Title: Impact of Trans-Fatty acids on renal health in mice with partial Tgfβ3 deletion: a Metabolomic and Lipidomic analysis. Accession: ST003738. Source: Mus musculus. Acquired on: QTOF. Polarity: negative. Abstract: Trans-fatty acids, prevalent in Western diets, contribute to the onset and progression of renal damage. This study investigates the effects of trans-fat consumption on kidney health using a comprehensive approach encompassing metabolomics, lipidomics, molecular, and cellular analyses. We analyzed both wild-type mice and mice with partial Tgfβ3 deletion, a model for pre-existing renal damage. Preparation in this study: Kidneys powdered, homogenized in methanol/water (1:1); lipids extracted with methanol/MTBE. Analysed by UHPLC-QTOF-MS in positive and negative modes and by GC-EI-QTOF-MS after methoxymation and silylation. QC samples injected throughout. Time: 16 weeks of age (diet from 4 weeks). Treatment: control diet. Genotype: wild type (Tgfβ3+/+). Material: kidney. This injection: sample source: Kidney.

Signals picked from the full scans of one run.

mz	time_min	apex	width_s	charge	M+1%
806.495	13.91	1.6e4	17	-	-
904.112	13.91	4.7e3	114	-	-
192.993	13.93	9.0e3	1231	-	-
835.543	13.93	3.5e3	26	1	48
874.483	13.93	3.4e3	18	1	53
902.113	13.94	7.8e3	121	-	-
1044.932	13.94	4.6e3	290	-	-
149.006	13.98	7.9e3	706	-	-
828.095	13.98	4.6e3	367	1	74
903.114	13.99	6.2e3	119	-	-
721.502	14.01	9.7e3	26	1	44
843.539	14.01	5.3e3	21	-	-
105.014	14.01	3.2e3	191	-	-
802.562	14.04	2.0e5	31	1	44
870.548	14.04	1.0e4	36	1	50
826.562	14.06	1.8e5	29	1	45
895.550	14.06	5.3e3	28	-	-
680.058	14.06	4.2e3	371	-	-
894.547	14.11	9.2e3	31	-	-
770.512	14.13	1.2e4	17	1	64
856.511	14.28	4.2e3	13	1	55
788.524	14.29	5.5e4	13	1	44
606.040	14.31	5.2e3	363	-	-
690.508	14.34	4.8e3	16	1	44
876.575	14.38	6.5e3	25	1	56
775.597	14.39	1.3e4	17	1	45
740.524	14.41	3.9e4	16	1	43
206.974	14.41	1.8e4	1010	-	-
808.512	14.41	4.9e3	31	1	47
909.445	14.43	3.4e3	16	-	-
832.511	14.44	1.0e4	19	1	52
764.525	14.46	1.7e5	15	1	43
910.452	14.46	4.4e3	17	1	47
748.522	14.53	2.4e4	33	-	-
914.534	14.54	3.9e3	35	1	53
778.563	14.56	3.6e5	31	1	41
846.548	14.58	1.8e4	34	1	45
909.549	14.58	1.7e4	18	1	50
924.491	14.58	3.9e3	36	1	58
852.575	14.59	3.0e4	46	1	45
955.512	14.61	4.0e3	35	1	57
718.538	14.63	5.0e3	44	-	-
861.550	14.64	1.4e4	18	1	49
781.569	14.64	6.0e3	35	1	17
747.519	14.69	6.8e4	29	-	-
828.575	14.71	3.9e4	38	1	44
953.535	14.73	6.4e3	20	1	59
814.500	14.73	4.4e3	16	1	82
885.552	14.74	1.6e5	16	1	49
746.514	14.74	6.5e4	15	-	-
752.523	14.79	7.7e3	16	1	49
698.513	14.88	7.8e3	19	1	43
722.514	14.91	1.2e5	14	1	43
790.504	14.91	8.0e3	16	1	43
716.523	14.94	2.1e4	17	1	45
760.513	14.98	4.6e3	37	-	-
810.562	15.06	6.0e3	20	-	-
836.583	15.11	1.8e5	29	1	47
982.517	15.14	3.6e3	34	-	-
804.578	15.16	1.5e5	31	1	43
904.568	15.16	1.0e4	31	1	54
872.563	15.23	9.0e3	32	1	48
772.529	15.24	4.6e4	15	1	66
840.516	15.28	4.0e3	15	1	63
788.579	15.33	7.3e3	34	1	49
887.565	15.38	2.7e4	16	1	49
813.581	15.38	5.9e3	28	-	-
748.528	15.41	2.4e4	16	1	47
786.529	15.44	1.6e4	17	1	44
790.540	15.48	8.4e4	11	1	48
812.577	15.48	1.3e4	27	-	-
832.510	15.48	7.9e3	19	1	50
955.454	15.48	3.3e3	25	1	70
810.531	15.49	1.3e5	21	1	44
858.526	15.49	6.3e3	11	1	53
742.540	15.56	6.0e4	15	1	43
239.060	15.61	7.7e3	455	-	-
896.496	15.61	3.4e3	20	-	-
902.513	15.63	1.0e4	18	1	52
980.454	15.63	6.5e3	18	1	50
766.542	15.64	6.8e5	18	1	47
834.527	15.64	4.9e4	20	1	45
912.467	15.64	1.8e4	17	1	50
911.461	15.64	1.3e4	18	-	-
897.489	15.64	3.6e3	18	1	66
91.022	15.66	4.2e3	330	-	-
979.449	15.66	4.1e3	19	-	-
165.041	15.68	3.2e3	200	-	-
796.397	15.69	3.8e3	16	-	-
223.028	15.71	2.7e4	645	1	22
862.596	15.71	8.6e3	34	1	58
860.589	15.71	5.4e3	20	-	-
832.597	15.88	1.1e4	40	-	-
978.130	15.89	4.7e3	177	1	61
830.593	15.94	8.4e4	36	1	45
922.578	15.94	6.4e3	32	1	48
898.578	15.94	5.5e3	37	-	-
854.593	15.96	8.9e4	31	1	48
764.581	15.96	1.6e4	43	-	-
886.607	15.96	5.9e3	17	-	-
887.592	15.98	3.7e3	11	-	-
700.529	15.99	2.1e4	19	1	43
976.132	16.01	6.1e3	173	1	83
765.584	16.04	7.6e3	42	-	-
808.604	16.06	4.1e3	74	-	-
816.656	16.08	4.8e3	13	-	-
862.660	16.09	3.8e3	13	1	58
1005.052	16.19	5.5e3	12	2	111
764.367	16.19	4.0e3	18	1	47
753.474	16.21	7.2e3	14	1	47
772.398	16.23	7.9e3	17	1	47
762.369	16.24	5.2e3	17	1	49
782.426	16.26	4.8e3	15	1	48
839.595	16.26	4.4e3	103	-	-
878.602	16.29	5.2e4	17	1	50
803.628	16.34	1.5e4	25	1	54
946.586	16.34	3.3e3	19	1	57
792.556	16.43	1.2e4	16	1	48
842.531	16.43	5.0e3	16	1	53
774.545	16.44	6.1e4	14	1	52
1175.775	16.44	3.6e3	11	1	78
737.557	16.53	4.1e3	30	1	60
780.556	16.54	5.8e3	17	-	-
818.532	16.58	6.4e3	16	-	-
806.591	16.59	1.6e4	41	1	47
726.544	16.59	7.4e3	19	1	44
750.545	16.61	7.7e4	16	1	44
790.596	16.61	1.8e4	46	1	46
744.555	16.63	1.2e4	19	1	52
857.609	16.68	4.8e3	43	-	-
788.545	16.73	2.1e4	40	1	45
779.489	16.76	7.3e3	16	-	-
753.490	16.76	3.6e3	14	-	-
788.385	16.79	7.3e3	18	1	45
798.414	16.81	1.1e4	16	1	47
808.442	16.81	6.9e3	15	1	42
862.604	16.81	6.8e3	21	1	52
780.492	16.81	3.8e3	15	1	34
794.569	16.88	7.9e3	18	1	50
638.573	16.93	3.4e3	11	1	43
355.029	17.04	5.7e3	115	-	-
833.610	17.08	1.4e4	42	-	-
829.644	17.11	2.2e4	24	1	56
832.607	17.13	3.1e4	42	-	-
864.611	17.14	4.7e3	49	1	60
834.613	17.16	4.2e3	42	-	-
892.619	17.18	1.9e4	16	1	53
1016.724	17.23	7.8e3	12	1	68
766.383	17.24	4.5e3	15	1	37
755.489	17.26	4.8e3	14	1	53
784.443	17.26	3.7e3	16	1	48
774.414	17.28	6.9e3	15	1	49
764.385	17.29	5.5e3	16	1	51
855.660	17.39	2.6e4	32	-	-
856.662	17.46	1.4e4	35	-	-
888.623	17.48	1.6e4	15	1	51
664.589	17.56	1.5e4	12	1	45
763.505	17.56	3.8e3	12	1	53
281.008	17.59	4.9e3	115	-	-
728.559	17.63	3.9e3	19	1	49
848.430	17.66	3.4e3	9	1	52
790.401	17.74	6.8e3	15	1	47
781.504	17.76	7.6e3	16	1	47
800.429	17.78	8.8e3	16	1	49
1052.149	17.79	3.5e3	171	-	-
690.604	17.81	2.4e4	12	1	46
810.455	17.81	7.0e3	17	1	52
789.526	17.81	6.3e3	11	1	52
802.428	17.83	4.0e3	15	-	-
779.501	17.84	6.2e3	11	1	45
824.429	17.86	1.2e4	14	1	50
814.401	17.86	8.9e3	14	1	46
834.458	17.86	8.4e3	14	1	53
805.505	17.86	8.3e3	13	1	51
1050.150	17.86	3.9e3	174	1	96
820.478	17.86	3.4e3	12	1	55
854.672	17.88	4.2e3	13	-	-
843.660	17.94	6.6e3	23	1	51
906.634	18.04	2.2e4	16	1	54
831.660	18.09	6.2e4	25	1	48
899.646	18.11	5.7e3	26	1	51
678.604	18.31	5.1e3	12	1	51
826.444	18.41	3.3e3	14	-	-
666.605	18.44	1.7e4	11	1	43
765.520	18.44	4.1e3	12	1	56
890.639	18.48	7.6e3	16	1	56
856.686	18.68	6.7e3	11	-	-
692.620	18.69	2.5e4	12	1	47
791.536	18.71	5.6e3	12	1	56
281.007	18.74	5.4e3	49	1	18
299.935	18.76	4.0e3	403	-	-
857.676	18.78	6.0e4	55	1	49
925.662	18.83	5.7e3	59	-	-
373.954	18.91	1.0e4	285	-	-
254.937	18.93	4.3e3	383	-	-
692.621	19.03	5.1e4	10	1	44
791.537	19.03	1.1e4	10	1	49
781.507	19.03	5.5e3	10	1	42
845.675	19.04	1.1e4	44	1	50
680.620	19.16	5.9e3	11	1	47
